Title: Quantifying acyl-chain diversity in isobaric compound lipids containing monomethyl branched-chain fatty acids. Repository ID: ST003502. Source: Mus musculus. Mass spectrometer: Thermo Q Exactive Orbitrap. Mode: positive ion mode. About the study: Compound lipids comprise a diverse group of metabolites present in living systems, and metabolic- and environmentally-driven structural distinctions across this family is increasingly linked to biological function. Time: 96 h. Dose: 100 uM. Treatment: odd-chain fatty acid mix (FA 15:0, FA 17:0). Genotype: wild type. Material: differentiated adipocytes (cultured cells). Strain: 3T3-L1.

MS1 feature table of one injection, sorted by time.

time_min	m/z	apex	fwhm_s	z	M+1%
28.75	1018.972	4.9e5	21	1	80
28.76	939.835	9.4e5	22	-	-
28.76	883.808	8.9e5	11	1	60
28.76	878.853	3.4e6	11	-	-
28.76	936.886	2.0e6	22	1	33
28.76	1004.957	6.2e5	21	1	70
28.76	577.555	5.8e5	11	1	44
28.81	978.941	4.9e5	10	1	73
28.81	890.854	4.6e5	12	1	68
28.82	974.910	3.3e6	9	1	69
28.82	913.819	8.0e5	9	1	61
28.82	992.957	4.2e5	10	1	64
28.82	866.813	4.2e5	6	1	53
28.82	904.830	3.5e5	8	-	-
28.87	369.351	2.8e6	6	1	28
28.87	888.852	6.5e5	8	1	72
28.89	852.837	3.9e6	7	1	59
28.89	579.570	2.1e6	8	1	45
28.89	551.539	2.0e6	8	1	40
28.89	857.792	1.3e6	8	1	61
28.89	565.554	1.3e6	7	1	39
28.89	835.811	5.0e5	6	1	67
28.90	922.916	5.3e5	7	1	73
28.92	537.524	4.7e5	9	-	-
28.92	593.586	3.8e5	8	1	49
28.93	846.754	6.8e5	5	-	-
28.93	806.723	4.7e5	8	-	-
28.93	818.723	4.3e5	5	-	-
28.95	834.826	7.3e5	8	1	34
29.00	918.885	9.7e5	12	1	66
29.07	822.754	2.9e6	2	1	54
29.07	850.785	2.7e6	1	1	51
29.07	848.769	2.2e6	2	1	57
29.07	820.738	1.9e6	2	1	57
29.07	836.769	1.9e6	1	1	53
29.07	824.768	1.4e6	2	1	54
29.07	876.801	1.3e6	4	1	65
29.07	834.754	1.2e6	4	1	58
29.07	864.800	1.1e6	1	1	60
29.07	808.738	1.1e6	2	-	-
29.07	862.785	1.1e6	2	1	62
29.07	878.815	1.0e6	1	1	54
29.07	794.722	8.6e5	5	-	-
29.07	810.753	6.9e5	2	1	57
29.07	890.816	5.1e5	2	1	59
29.07	892.830	4.8e5	1	-	-
29.07	847.757	4.7e5	5	-	-
29.07	906.846	4.2e5	1	-	-
29.07	792.707	4.2e5	7	1	57
29.07	853.802	3.6e5	1	1	22
29.07	860.770	3.5e5	2	-	-
29.09	928.919	3.7e5	7	1	73
29.10	953.851	5.5e5	11	-	-
29.13	619.602	4.5e5	13	1	49
29.13	948.895	4.3e6	12	1	67
29.13	537.524	5.1e5	9	-	-
29.14	1014.942	4.4e5	10	1	77
29.14	954.854	3.8e5	12	-	-
29.16	892.869	1.9e6	12	1	63
29.18	897.824	5.7e5	11	1	68
29.24	988.926	1.9e6	9	1	74
29.26	922.879	3.2e6	8	1	66
29.26	927.835	3.9e5	8	1	65
29.33	565.555	1.2e6	8	1	42
29.35	866.853	2.3e6	8	1	60
29.35	871.808	7.8e5	7	1	61
29.35	593.586	1.1e6	8	1	44
29.35	537.524	5.5e5	8	1	38
29.37	932.901	4.5e5	11	1	63
29.45	850.785	3.1e6	2	1	54
29.45	822.754	3.1e6	5	1	56
29.45	848.769	2.4e6	5	1	62
29.45	836.769	2.1e6	2	1	56
29.45	820.738	2.0e6	7	1	55
29.45	824.768	1.8e6	2	1	49
29.45	864.800	1.4e6	2	1	53
29.45	876.801	1.4e6	2	1	65
29.45	834.754	1.3e6	7	1	56
29.45	878.815	1.3e6	2	1	58
29.45	862.785	1.2e6	3	1	62
29.45	808.738	1.1e6	5	1	57
29.45	794.722	9.7e5	5	1	52
29.45	810.753	8.6e5	2	1	45
29.45	846.754	7.8e5	7	1	60
29.45	796.737	6.8e5	2	1	41
29.45	892.831	6.2e5	2	1	58
29.45	890.817	6.1e5	3	1	65
29.45	874.785	5.7e5	7	-	-
29.45	806.723	5.6e5	7	-	-
29.45	818.723	5.1e5	7	1	67
29.45	792.707	4.7e5	7	1	55
29.45	904.832	4.5e5	4	1	72
29.45	906.846	4.2e5	5	1	53
29.52	967.866	6.0e5	10	1	65
29.53	906.885	7.3e5	13	1	64
29.53	1032.988	4.0e5	9	1	77
29.62	1002.941	5.0e5	7	1	61
29.67	1121.041	3.9e5	8	1	70
29.68	850.784	3.1e6	2	1	56
29.68	822.754	3.1e6	2	1	51
